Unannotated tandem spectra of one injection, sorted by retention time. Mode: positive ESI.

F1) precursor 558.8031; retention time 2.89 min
113.0703; 538 | 126.0903; 480 | 143.1170; 782 | 171.1132; 999 | 229.1487; 661 | 230.1121; 656 | 242.1484; 587 | 473.7561; 623 | 557.2906; 788 | 558.8066; 697

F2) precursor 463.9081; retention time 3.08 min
102.0502; 215 | 110.0714; 529 | 120.0789; 207 | 199.0686; 226 | 199.1041; 281 | 215.1386; 999 | 352.1948; 293 | 354.1697; 472 | 356.1438; 326 | 454.2367; 287

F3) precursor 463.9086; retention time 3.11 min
110.0707; 331 | 129.1002; 249 | 201.1219; 262 | 215.1395; 999 | 352.1970; 200 | 354.1663; 193 | 396.1496; 251 | 424.1428; 222 | 454.2376; 236 | 461.7513; 261

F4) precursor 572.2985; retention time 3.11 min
201.1223; 487 | 203.1005; 800 | 229.1572; 745 | 231.0968; 999 | 243.1443; 519 | 442.2298; 981 | 464.7206; 881 | 490.2804; 449 | 507.2661; 748 | 521.2628; 555

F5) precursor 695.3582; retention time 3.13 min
185.0897; 81 | 188.1022; 79 | 215.1414; 125 | 383.2221; 99 | 453.2318; 126 | 481.2086; 195 | 515.2201; 81 | 588.8073; 86 | 692.3623; 127 | 695.3602; 999

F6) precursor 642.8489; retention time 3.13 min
129.1008; 380 | 215.1360; 141 | 234.1125; 128 | 243.1305; 179 | 414.2327; 183 | 526.8068; 150 | 576.8263; 176 | 639.3411; 135 | 641.3473; 278 | 642.8494; 999

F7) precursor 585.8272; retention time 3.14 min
129.0987; 517 | 197.1246; 173 | 292.1623; 240 | 300.1602; 165 | 326.1639; 178 | 461.7559; 161 | 476.7679; 164 | 526.2985; 192 | 526.7957; 157 | 585.8232; 999

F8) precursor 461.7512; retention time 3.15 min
129.0990; 306 | 132.1000; 223 | 136.0735; 304 | 201.1213; 448 | 215.1363; 430 | 314.6739; 332 | 357.2199; 270 | 404.2376; 302 | 459.3094; 356 | 461.7514; 999

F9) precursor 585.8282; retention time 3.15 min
129.1003; 703 | 201.1223; 178 | 228.1326; 145 | 244.0926; 202 | 292.1643; 258 | 476.7570; 195 | 526.2986; 358 | 526.7996; 262 | 527.2809; 143 | 585.8306; 999

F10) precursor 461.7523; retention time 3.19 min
86.0949; 181 | 136.0746; 428 | 165.0546; 301 | 182.0796; 423 | 201.1222; 640 | 229.1131; 203 | 314.6721; 296 | 357.2164; 435 | 357.7169; 233 | 461.7490; 999

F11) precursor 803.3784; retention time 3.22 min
415.2522; 584 | 416.2601; 446 | 424.2216; 470 | 442.2311; 433 | 472.2768; 552 | 650.2751; 390 | 668.2877; 999 | 686.3081; 526 | 687.2991; 430 | 803.3754; 992

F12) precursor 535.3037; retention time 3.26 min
84.0792; 224 | 124.0844; 370 | 129.1006; 748 | 136.0741; 396 | 166.0840; 178 | 201.1195; 241 | 274.1555; 185 | 292.1628; 282 | 439.2614; 190 | 535.3021; 999

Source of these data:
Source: Homo sapiens
MS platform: maXis
Study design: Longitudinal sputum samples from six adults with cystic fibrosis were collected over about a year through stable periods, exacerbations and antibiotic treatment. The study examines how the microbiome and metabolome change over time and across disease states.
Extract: ethyl acetate and methanol
Method: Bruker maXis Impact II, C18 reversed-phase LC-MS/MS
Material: sputum
Clinical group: cystic fibrosis
Study: Longitudinal CF Sputum Samples
